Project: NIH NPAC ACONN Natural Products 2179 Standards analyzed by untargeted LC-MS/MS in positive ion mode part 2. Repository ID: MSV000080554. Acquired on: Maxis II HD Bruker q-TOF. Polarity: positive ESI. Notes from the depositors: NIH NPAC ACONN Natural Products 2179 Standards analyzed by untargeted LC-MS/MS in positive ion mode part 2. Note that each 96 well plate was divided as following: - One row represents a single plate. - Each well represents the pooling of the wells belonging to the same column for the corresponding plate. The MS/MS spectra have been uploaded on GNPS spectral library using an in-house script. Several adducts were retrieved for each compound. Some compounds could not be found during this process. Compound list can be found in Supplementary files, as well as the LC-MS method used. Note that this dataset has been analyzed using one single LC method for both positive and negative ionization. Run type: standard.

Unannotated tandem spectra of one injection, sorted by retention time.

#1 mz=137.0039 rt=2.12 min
HIGH (>30%)	86.992 / 95.010 / 95.998 / 104.014
MID (5-30%)	77.988 / 78.983 / 86.005 / 97.006 / 102.953 / 103.857 / 105.000 / 111.984 / 116.007 / 118.006
LOW (<5%)	74.975 / 77.002 / 126.010

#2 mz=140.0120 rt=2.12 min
HIGH (>30%)	97.008 / 99.003 / 124.965
MID (5-30%)	78.996 / 79.023 / 80.989 / 86.992 / 90.988 / 95.979 / 106.011 / 106.955 / 108.971 / 111.013 / 117.015 / 118.016 / 119.015 / 120.026 / 122.992 / 125.971 / 136.965 / 137.920

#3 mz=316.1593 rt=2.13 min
HIGH (>30%)	316.156
MID (5-30%)	137.063 / 226.088 / 240.103 / 242.117 / 266.119 / 268.099 / 272.126 / 284.131 / 300.125 / 301.127
LOW (<5%)	122.041 / 198.094 / 212.068 / 222.073 / 227.095 / 228.108 / 243.119 / 250.087 / 251.088 / 265.108 / 273.135

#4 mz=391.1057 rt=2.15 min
HIGH (>30%)	391.102
MID (5-30%)	177.055 / 197.044 / 199.039 / 215.053
LOW (<5%)	75.966 / 117.034 / 119.053 / 145.030 / 149.022 / 149.063 / 153.058 / 161.057 / 167.071 / 179.034 / 200.040 / 217.048 / 229.066 / 260.021 / 260.091 / 345.101 / 373.090

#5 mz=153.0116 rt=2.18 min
HIGH (>30%)	78.995 / 97.007 / 101.014 / 104.996 / 110.018 / 118.018 / 122.971 / 123.009 / 140.981 / 141.016 / 141.989
MID (5-30%)	72.933 / 79.020 / 90.983 / 92.010 / 106.974 / 108.992 / 124.981 / 125.058 / 132.963 / 137.025 / 139.007

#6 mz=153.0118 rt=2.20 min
HIGH (>30%)	97.008
MID (5-30%)	78.995 / 79.020 / 90.951 / 90.975 / 100.138 / 101.016 / 108.989 / 110.020 / 115.025 / 118.016 / 123.009 / 125.958 / 132.016 / 137.927 / 140.981 / 141.018
LOW (<5%)	88.993 / 104.996 / 109.961 / 123.981 / 127.970

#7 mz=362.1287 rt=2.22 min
HIGH (>30%)	344.114 / 362.125
MID (5-30%)	184.076 / 212.071 / 223.064 / 224.071 / 228.101 / 238.086 / 239.093 / 240.066 / 241.075 / 242.081 / 255.089 / 256.098 / 266.083 / 270.116 / 284.092 / 294.078 / 326.103 / 345.118
LOW (<5%)	214.088 / 240.101

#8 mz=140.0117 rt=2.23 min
HIGH (>30%)	97.008 / 99.004
MID (5-30%)	76.962 / 78.997 / 79.019 / 80.025 / 88.989 / 96.000 / 102.997 / 104.001 / 106.997 / 110.013 / 110.987 / 113.020 / 116.998 / 120.944 / 121.997 / 124.967 / 125.973 / 137.947

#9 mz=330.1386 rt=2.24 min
HIGH (>30%)	212.070 / 213.075 / 227.094 / 240.067 / 256.098 / 268.095 / 270.114 / 280.100 / 330.134
MID (5-30%)	179.072 / 183.069 / 191.071 / 211.063 / 225.081 / 226.085 / 240.101 / 241.075 / 244.099 / 257.101 / 283.120 / 284.125 / 312.124

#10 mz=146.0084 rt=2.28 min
HIGH (>30%)	95.009 / 134.922
MID (5-30%)	72.936 / 86.005 / 86.993 / 88.952 / 88.973 / 90.948 / 91.948 / 95.983 / 95.998 / 96.015 / 102.953 / 104.015 / 107.987 / 108.960 / 116.909 / 116.976 / 118.908 / 118.920 / 120.913 / 136.911

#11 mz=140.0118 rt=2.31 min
HIGH (>30%)	78.996 / 97.007 / 99.005 / 125.003
MID (5-30%)	76.964 / 80.993 / 88.989 / 90.978 / 93.978 / 105.014 / 116.968 / 117.015 / 118.019 / 119.012 / 122.015 / 123.979 / 124.971 / 126.982 / 127.002 / 127.975 / 134.961 / 140.009

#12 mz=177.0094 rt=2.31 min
HIGH (>30%)	86.003 / 95.009 / 96.006 / 104.014
MID (5-30%)	76.999 / 77.995 / 86.996 / 87.995 / 91.054 / 97.004 / 105.013 / 108.994 / 116.007 / 117.005 / 118.001 / 125.012 / 146.009 / 147.006
LOW (<5%)	88.995 / 126.008 / 127.007

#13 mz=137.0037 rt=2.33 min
HIGH (>30%)	86.993 / 95.010 / 95.998 / 104.015
MID (5-30%)	77.987 / 86.002 / 94.855 / 96.998 / 116.006 / 125.009
LOW (<5%)	71.006 / 71.970 / 107.991

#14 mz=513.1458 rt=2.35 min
HIGH (>30%)	323.092
MID (5-30%)	81.032 / 109.028 / 207.081 / 219.081 / 234.069 / 235.073 / 237.092 / 263.073 / 265.089 / 280.071 / 281.081 / 291.067 / 308.070 / 322.086 / 324.092 / 340.095 / 341.098 / 513.144
LOW (<5%)	264.072 / 282.089 / 295.098

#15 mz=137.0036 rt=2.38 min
HIGH (>30%)	77.989 / 86.993 / 95.010 / 95.998 / 104.015
MID (5-30%)	76.997 / 86.003 / 96.998 / 107.989 / 116.007 / 120.962 / 125.014

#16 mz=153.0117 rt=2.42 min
HIGH (>30%)	78.998 / 97.007
MID (5-30%)	72.937 / 74.930 / 76.962 / 79.020 / 80.025 / 88.994 / 99.005 / 101.014 / 104.994 / 108.988 / 115.019 / 120.938 / 122.970 / 123.009 / 126.944 / 139.002 / 140.981 / 141.017 / 141.986 / 142.995

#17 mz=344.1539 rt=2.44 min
HIGH (>30%)	184.076 / 195.073 / 223.097 / 226.090 / 239.097 / 254.080 / 268.094 / 269.109 / 270.114 / 282.111 / 283.120 / 284.123 / 298.147 / 312.119 / 326.143 / 344.152
MID (5-30%)	142.956 / 197.080 / 206.948 / 212.109 / 244.094 / 255.098

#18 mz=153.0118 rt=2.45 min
HIGH (>30%)	78.996 / 97.008 / 101.014 / 118.017 / 140.981 / 141.015
MID (5-30%)	72.936 / 74.936 / 77.018 / 88.993 / 90.981 / 102.073 / 104.958 / 104.997 / 110.019 / 114.004 / 122.968 / 123.015 / 132.016 / 139.002 / 141.986 / 150.954

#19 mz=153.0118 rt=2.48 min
HIGH (>30%)	97.008
MID (5-30%)	74.929 / 78.996 / 88.994 / 90.980 / 104.994 / 109.012 / 110.018 / 118.016 / 123.007 / 132.013 / 140.980 / 141.015 / 143.974
LOW (<5%)	79.018 / 88.966 / 108.992

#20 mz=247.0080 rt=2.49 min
HIGH (>30%)	143.013 / 143.984 / 159.008 / 168.992 / 171.906 / 186.928 / 187.003
MID (5-30%)	90.902 / 99.002 / 108.910 / 125.004 / 140.997 / 153.892 / 168.918 / 171.979 / 189.916 / 204.940
LOW (<5%)	160.009

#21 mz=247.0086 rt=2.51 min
HIGH (>30%)	143.012 / 143.983 / 159.008 / 171.905 / 186.928 / 187.002
MID (5-30%)	90.904 / 99.005 / 108.914 / 125.001 / 125.974 / 127.989 / 140.996 / 153.894 / 168.920 / 168.990 / 171.979 / 189.917 / 204.939
LOW (<5%)	126.925

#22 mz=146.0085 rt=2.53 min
HIGH (>30%)	72.936 / 86.004 / 86.995 / 90.948 / 95.009 / 96.000 / 104.015 / 134.921
MID (5-30%)	70.956 / 73.935 / 88.914 / 88.969 / 91.949 / 92.950 / 102.953 / 115.986 / 116.910 / 118.906 / 126.006 / 126.932 / 128.958 / 136.920

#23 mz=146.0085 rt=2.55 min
HIGH (>30%)	72.937 / 86.004 / 86.993 / 95.009 / 96.000 / 104.014
MID (5-30%)	71.011 / 78.014 / 88.966 / 89.969 / 90.947 / 99.011 / 102.914 / 106.981 / 107.002 / 108.959 / 116.007 / 116.912 / 125.016 / 125.961 / 136.930 / 140.949

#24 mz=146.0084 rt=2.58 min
HIGH (>30%)	77.987 / 86.993 / 90.947 / 95.010 / 96.003 / 104.014 / 108.959 / 116.908 / 134.916
MID (5-30%)	70.957 / 72.936 / 74.013 / 77.962 / 79.018 / 86.006 / 88.964 / 106.977 / 107.995 / 116.004 / 117.027 / 118.987 / 123.995

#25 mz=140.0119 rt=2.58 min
HIGH (>30%)	78.998 / 97.009 / 99.003 / 124.970 / 125.972
MID (5-30%)	75.954 / 80.991 / 88.992 / 90.987 / 92.992 / 106.957 / 107.965 / 108.993 / 109.990 / 110.007 / 112.001 / 112.093 / 117.015 / 119.015 / 124.947 / 124.999 / 127.988

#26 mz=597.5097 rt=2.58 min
HIGH (>30%)	528.500
MID (5-30%)	136.971 / 154.984 / 170.954 / 284.983 / 286.040 / 314.138 / 341.929 / 378.816 / 392.228 / 395.484 / 438.203 / 451.993 / 507.505 / 519.496 / 520.232 / 529.006 / 529.511 / 537.491 / 545.941 / 560.515 / 583.497

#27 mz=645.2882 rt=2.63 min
HIGH (>30%)	314.140
MID (5-30%)	151.077 / 228.100 / 229.106 / 242.120 / 254.116 / 270.110 / 282.112 / 284.125 / 286.146 / 298.108 / 299.115 / 315.143
LOW (<5%)	645.287

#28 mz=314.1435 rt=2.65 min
HIGH (>30%)	212.070 / 213.081 / 228.102 / 238.089 / 240.102 / 254.119 / 270.115 / 282.113
MID (5-30%)	167.075 / 184.077 / 196.076 / 197.085 / 226.085 / 227.095 / 239.094 / 241.104 / 242.119 / 256.098 / 284.126 / 286.145 / 296.090 / 298.105

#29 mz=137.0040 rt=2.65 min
HIGH (>30%)	77.987 / 86.993 / 95.009 / 95.999 / 104.016
MID (5-30%)	86.003 / 87.998 / 97.003 / 99.005 / 102.952 / 103.945 / 116.008 / 118.948 / 120.961 / 125.011
LOW (<5%)	70.001 / 105.011 / 107.001 / 108.009

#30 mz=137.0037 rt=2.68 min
HIGH (>30%)	86.002 / 86.993 / 95.009 / 95.999 / 104.015
MID (5-30%)	76.998 / 77.987 / 78.994 / 87.999 / 97.005 / 116.006 / 125.009
LOW (<5%)	74.012

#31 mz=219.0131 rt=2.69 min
HIGH (>30%)	143.985 / 159.007
MID (5-30%)	79.018 / 97.007 / 119.992 / 125.974 / 140.990 / 144.969 / 153.930 / 158.954 / 161.001 / 193.969 / 200.977 / 201.001 / 219.010
LOW (<5%)	88.987 / 90.970 / 99.004 / 128.995 / 143.930 / 158.021 / 192.959

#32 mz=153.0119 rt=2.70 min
HIGH (>30%)	78.997 / 97.007 / 108.990 / 110.020 / 140.980
MID (5-30%)	74.930 / 79.020 / 90.980 / 101.013 / 102.014 / 104.959 / 104.989 / 105.004 / 106.976 / 119.015 / 122.966 / 123.014 / 124.987 / 136.958 / 137.028 / 139.001 / 141.988

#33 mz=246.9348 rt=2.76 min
HIGH (>30%)	143.013 / 143.982 / 153.894 / 159.008 / 168.919 / 168.992 / 171.905 / 186.929 / 187.002
MID (5-30%)	90.902 / 125.001 / 127.989 / 140.996 / 161.992 / 173.900 / 189.915 / 204.943
LOW (<5%)	136.923 / 143.085 / 152.892 / 188.925

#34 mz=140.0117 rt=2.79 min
HIGH (>30%)	80.994 / 96.972 / 97.008 / 99.005 / 122.979 / 124.967
MID (5-30%)	78.996 / 91.923 / 101.993 / 117.013 / 120.987 / 127.957

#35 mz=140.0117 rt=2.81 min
HIGH (>30%)	99.003
MID (5-30%)	78.998 / 80.023 / 80.991 / 95.956 / 97.007 / 105.949 / 108.998 / 110.009 / 110.952 / 117.011 / 118.996 / 124.957 / 124.990 / 126.982

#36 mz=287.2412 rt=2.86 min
HIGH (>30%)	91.056 / 93.071 / 95.086 / 105.071 / 107.087 / 119.085 / 121.100 / 128.063 / 131.086 / 133.102 / 135.120 / 145.102 / 161.133 / 175.147 / 213.164 / 269.226 / 287.237
MID (5-30%)	105.045 / 117.070 / 143.086 / 159.118 / 187.151

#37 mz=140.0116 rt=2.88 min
HIGH (>30%)	78.997 / 88.989 / 97.009 / 99.006
MID (5-30%)	80.993 / 91.976 / 97.997 / 106.956 / 110.009 / 119.015 / 122.946 / 123.993 / 124.964 / 124.991

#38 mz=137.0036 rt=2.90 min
HIGH (>30%)	86.004 / 86.993 / 95.009 / 96.000 / 104.015
MID (5-30%)	77.987 / 87.993 / 97.002 / 102.953 / 116.007
LOW (<5%)	87.927 / 109.004

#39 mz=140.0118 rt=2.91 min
HIGH (>30%)	78.995 / 97.009 / 99.003 / 117.012 / 124.964
MID (5-30%)	101.993 / 104.969 / 111.982 / 118.984 / 119.012 / 122.986 / 125.003 / 135.004

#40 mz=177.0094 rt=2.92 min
HIGH (>30%)	95.009 / 104.015
MID (5-30%)	77.988 / 86.004 / 86.993 / 96.007 / 97.005 / 105.013 / 116.006 / 117.004 / 118.002 / 126.008 / 146.007 / 147.007
LOW (<5%)	76.998 / 108.995 / 125.010

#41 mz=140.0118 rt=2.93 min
HIGH (>30%)	97.009 / 99.004
MID (5-30%)	77.018 / 78.998 / 79.018 / 81.003 / 86.991 / 88.991 / 90.978 / 98.973 / 101.993 / 107.945 / 110.010 / 115.017 / 117.015 / 119.017 / 122.969 / 124.967 / 124.988 / 126.980 / 127.953 / 137.986

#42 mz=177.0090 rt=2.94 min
HIGH (>30%)	95.009 / 96.007 / 104.015
MID (5-30%)	77.989 / 86.003 / 86.996 / 87.995 / 91.054 / 97.003 / 105.012 / 108.996 / 116.007 / 117.004 / 118.002 / 126.011 / 147.007
LOW (<5%)	76.998 / 125.011

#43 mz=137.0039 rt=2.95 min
HIGH (>30%)	86.004 / 86.992 / 95.009 / 95.999 / 104.014
MID (5-30%)	77.988 / 87.997 / 94.989 / 97.001 / 116.008
LOW (<5%)	79.000 / 87.926 / 99.008 / 102.955 / 105.013 / 108.011

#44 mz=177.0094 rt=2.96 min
HIGH (>30%)	95.009 / 96.008 / 104.015
MID (5-30%)	76.997 / 86.003 / 86.993 / 87.997 / 97.005 / 105.011 / 116.005 / 117.005 / 117.999 / 125.011 / 126.010 / 147.007
LOW (<5%)	91.054 / 99.991

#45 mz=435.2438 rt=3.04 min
HIGH (>30%)	111.044 / 169.106 / 329.174
MID (5-30%)	83.048 / 91.052 / 119.088 / 143.086 / 145.099 / 155.088 / 157.091 / 171.119 / 173.130 / 181.102 / 183.114 / 191.111 / 193.102 / 195.117 / 207.117 / 221.137 / 237.131 / 312.164 / 330.188

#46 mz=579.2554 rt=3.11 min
HIGH (>30%)	286.145 / 294.114 / 579.253
MID (5-30%)	279.091 / 287.147 / 295.117
LOW (<5%)	524.220

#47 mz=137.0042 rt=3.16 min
HIGH (>30%)	86.993 / 95.009 / 95.999 / 104.014
MID (5-30%)	76.998 / 77.985 / 86.004 / 95.046 / 97.003 / 103.878 / 116.006 / 125.013
LOW (<5%)	69.981 / 87.991 / 90.972 / 94.984 / 100.001 / 103.921 / 116.990 / 118.994 / 120.006

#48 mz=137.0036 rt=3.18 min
HIGH (>30%)	86.993 / 95.009 / 95.999 / 104.014
MID (5-30%)	77.987 / 86.002 / 87.988 / 99.006 / 116.006

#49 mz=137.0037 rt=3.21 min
HIGH (>30%)	86.992 / 95.009 / 95.999 / 104.014
MID (5-30%)	76.996 / 77.989 / 78.011 / 86.003 / 87.992 / 95.979 / 97.004 / 105.018
LOW (<5%)	86.966 / 108.013

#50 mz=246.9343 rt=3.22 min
HIGH (>30%)	143.984 / 153.895 / 159.007 / 168.918 / 171.904 / 186.928 / 187.003
MID (5-30%)	87.904 / 90.904 / 108.913 / 125.002 / 125.975 / 140.996 / 143.012 / 168.993 / 172.908 / 173.904 / 189.915 / 204.940
LOW (<5%)	109.979 / 126.928 / 171.979

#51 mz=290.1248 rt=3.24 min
HIGH (>30%)	98.974 / 116.986 / 134.980 / 176.988
MID (5-30%)	74.929 / 79.053 / 95.086 / 98.922 / 109.100 / 143.082 / 149.132 / 152.943 / 167.030 / 170.997 / 188.026 / 188.936 / 188.972 / 195.000 / 196.955 / 202.114 / 213.017 / 254.991

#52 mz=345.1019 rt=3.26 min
HIGH (>30%)	169.014 / 345.098
MID (5-30%)	154.026 / 170.017 / 197.046 / 330.075
LOW (<5%)	168.005 / 312.066

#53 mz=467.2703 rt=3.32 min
HIGH (>30%)	111.044 / 157.103 / 159.117 / 269.191 / 279.171 / 297.186 / 315.192
MID (5-30%)	83.050 / 105.069 / 161.097 / 169.105 / 171.117 / 183.118 / 185.134 / 195.118 / 196.123 / 207.118 / 211.146 / 229.158 / 253.157 / 261.166 / 298.189

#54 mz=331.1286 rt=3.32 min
HIGH (>30%)	98.976 / 111.045 / 116.987 / 134.999 / 153.006 / 176.990 / 195.004 / 303.127 / 321.136
MID (5-30%)	83.049 / 91.041 / 95.086 / 115.839 / 123.084 / 142.060 / 145.098 / 149.057 / 157.103 / 183.080 / 213.013 / 237.126 / 289.132

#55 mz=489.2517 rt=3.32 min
HIGH (>30%)	489.247
MID (5-30%)	111.046 / 145.107 / 245.105 / 247.195 / 429.229
LOW (<5%)	79.024 / 85.025 / 91.061 / 109.101 / 131.082 / 133.100 / 135.081 / 143.079 / 175.069 / 195.118 / 211.152 / 235.153 / 289.098 / 315.122 / 413.145 / 429.147

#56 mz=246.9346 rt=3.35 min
HIGH (>30%)	90.903 / 143.013 / 153.893 / 159.009 / 168.918 / 171.906 / 186.929 / 187.005
MID (5-30%)	108.913 / 125.001 / 126.926 / 140.997 / 143.982 / 155.893 / 168.896 / 168.992 / 171.979 / 178.118 / 189.914 / 204.941
LOW (<5%)	84.032 / 186.898

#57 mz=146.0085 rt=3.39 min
HIGH (>30%)	86.991 / 95.009 / 96.000 / 104.013
MID (5-30%)	76.997 / 77.060 / 77.986 / 85.935 / 86.004 / 86.966 / 87.903 / 87.931 / 97.003 / 100.940 / 102.001 / 115.976 / 116.002 / 116.908 / 118.994 / 124.990 / 136.919 / 137.945

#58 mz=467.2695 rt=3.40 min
HIGH (>30%)	83.048 / 107.086 / 111.044 / 143.085 / 145.101 / 155.089 / 159.118 / 169.101 / 197.136 / 199.151 / 273.148 / 279.174 / 297.186 / 315.199
MID (5-30%)	93.072 / 105.071 / 119.086 / 157.101 / 185.133 / 194.112 / 211.146 / 220.128

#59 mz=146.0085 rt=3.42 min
HIGH (>30%)	95.010 / 95.999 / 104.012
MID (5-30%)	71.928 / 72.934 / 78.076 / 82.971 / 84.973 / 85.924 / 86.004 / 86.992 / 88.967 / 90.920 / 90.950 / 99.007 / 105.005 / 116.005 / 125.011 / 130.038
LOW (<5%)	107.085 / 135.924 / 136.935

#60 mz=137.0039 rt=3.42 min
HIGH (>30%)	86.992 / 95.009 / 95.999 / 104.015
MID (5-30%)	76.997 / 77.987 / 86.001 / 87.998 / 95.947 / 97.002 / 116.006
LOW (<5%)	95.037 / 108.999

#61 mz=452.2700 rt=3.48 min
HIGH (>30%)	93.071 / 105.072 / 111.044 / 119.086 / 129.074 / 131.087 / 133.102 / 143.089 / 145.101 / 157.103 / 159.118 / 169.102 / 170.113 / 173.134 / 181.102 / 183.115 / 187.149 / 205.161 / 211.150 / 215.143 / 269.189 / 279.173

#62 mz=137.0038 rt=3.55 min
HIGH (>30%)	86.992 / 95.008 / 95.998 / 104.015
MID (5-30%)	76.998 / 77.986 / 86.002 / 87.930 / 87.999 / 96.998 / 99.006 / 105.004 / 109.989 / 116.010
LOW (<5%)	94.916 / 101.995 / 103.906 / 108.011 / 115.111

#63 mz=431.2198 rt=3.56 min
HIGH (>30%)	259.086 / 353.201 / 371.211
MID (5-30%)	107.087 / 119.086 / 135.078 / 146.993 / 199.069 / 241.074 / 247.084 / 260.091 / 277.095 / 354.209 / 372.212
LOW (<5%)	71.951 / 109.103 / 131.087 / 157.015 / 185.049 / 189.044 / 217.079
